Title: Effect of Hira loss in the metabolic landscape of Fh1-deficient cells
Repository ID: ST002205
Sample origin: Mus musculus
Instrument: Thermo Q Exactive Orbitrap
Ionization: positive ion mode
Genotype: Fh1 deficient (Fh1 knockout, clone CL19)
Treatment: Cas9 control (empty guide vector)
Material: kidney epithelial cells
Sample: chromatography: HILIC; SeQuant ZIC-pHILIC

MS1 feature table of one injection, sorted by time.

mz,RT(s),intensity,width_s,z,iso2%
126.066,192,2.4e5,19,-,-
199.180,192,2.3e5,13,-,-
302.305,192,2.0e5,15,-,-
230.248,193,1.8e6,15,1,-
90.091,193,1.4e6,7,-,-
114.061,193,5.3e5,8,-,-
132.065,194,3.1e5,13,-,-
115.086,196,2.9e5,7,-,-
155.093,196,2.2e5,12,-,-
442.064,196,2.0e5,5,-,-
212.075,196,2.0e5,38,-,-
132.102,197,2.0e6,9,-,-
115.063,197,2.0e6,8,-,-
98.984,197,4.7e5,26,-,-
496.276,197,4.4e5,9,-,-
136.048,197,3.5e5,9,-,-
148.060,197,2.4e5,10,-,-
158.117,198,4.5e5,14,-,-
307.143,198,3.7e5,10,-,-
200.173,198,1.9e5,47,-,-
79.021,199,2.0e6,7,-,-
229.154,199,4.3e5,13,-,-
166.073,200,6.4e5,9,-,-
146.117,200,2.3e5,12,-,-
300.289,201,2.8e5,20,-,-
141.066,203,2.3e6,10,1,-
131.049,203,3.3e5,3,-,-
137.046,203,2.3e5,8,-,-
103.054,204,1.1e6,3,-,-
141.113,204,4.0e5,59,-,-
189.073,204,3.2e5,8,-,-
212.115,204,2.2e5,13,-,-
212.081,205,6.9e5,21,-,-
294.154,205,3.5e5,8,-,-
77.038,205,1.9e5,6,-,-
212.084,206,1.9e6,100,-,-
492.087,206,8.0e5,10,-,-
505.221,206,7.0e5,9,1,-
405.199,206,6.7e5,27,-,-
786.599,206,6.2e5,14,1,-
506.205,206,6.0e5,12,-,-
227.139,206,4.1e5,30,-,-
421.199,206,3.8e5,9,-,-
237.087,206,3.7e5,8,-,-
478.254,206,3.6e5,12,-,-
166.100,206,3.4e5,7,-,-
410.182,206,3.4e5,8,-,-
221.138,206,2.6e5,12,-,-
436.197,206,2.6e5,12,-,-
210.050,206,2.5e5,10,-,-
161.107,206,2.4e5,9,-,-
744.588,206,2.3e5,9,-,-
553.275,206,2.2e5,8,-,-
144.081,207,1.9e6,9,1,-
422.184,207,7.7e5,13,-,-
788.614,207,7.2e5,12,1,-
394.188,207,5.5e5,15,-,-
121.078,207,5.2e5,9,-,-
353.206,207,3.7e5,34,-,-
148.076,207,3.6e5,8,-,-
718.573,207,2.5e5,8,-,-
496.080,207,2.2e5,12,-,-
417.208,207,2.2e5,9,-,-
332.169,207,2.1e5,15,-,-
131.049,208,1.7e6,9,1,-
167.083,208,1.5e6,8,-,-
107.049,208,7.3e5,10,-,-
98.984,208,4.5e5,35,-,-
438.178,208,4.4e5,14,-,-
280.121,208,4.2e5,8,-,-
733.555,208,4.1e5,13,1,-
91.054,208,3.8e5,8,-,-
396.168,209,6.7e5,12,1,-
404.217,209,6.7e5,10,1,-
203.103,209,5.8e5,10,-,-
270.148,209,4.4e5,13,-,-
331.164,209,3.3e5,5,-,-
193.095,209,3.3e5,8,-,-
385.196,209,2.2e5,12,-,-
393.202,209,2.1e5,5,-,-
79.021,211,2.2e6,12,-,-
494.083,211,7.2e5,12,1,-
339.620,211,3.5e5,5,-,-
556.362,211,2.8e5,6,-,-
122.081,211,2.2e5,13,-,-
782.566,211,2.0e5,9,-,-
810.597,211,2.0e5,13,-,-
86.096,212,1.7e6,13,-,-
212.081,212,6.9e5,35,-,-
215.102,212,2.8e5,41,-,-
275.103,212,2.8e5,24,-,-
212.117,212,2.7e5,50,-,-
166.073,212,2.7e5,10,-,-
420.167,212,2.1e5,14,-,-
250.051,213,1.2e6,155,-,-
281.140,213,8.5e5,6,-,-
424.185,213,6.8e5,24,-,-
356.154,213,5.4e5,12,-,-
212.111,213,4.6e5,23,-,-
236.073,213,4.3e5,26,-,-
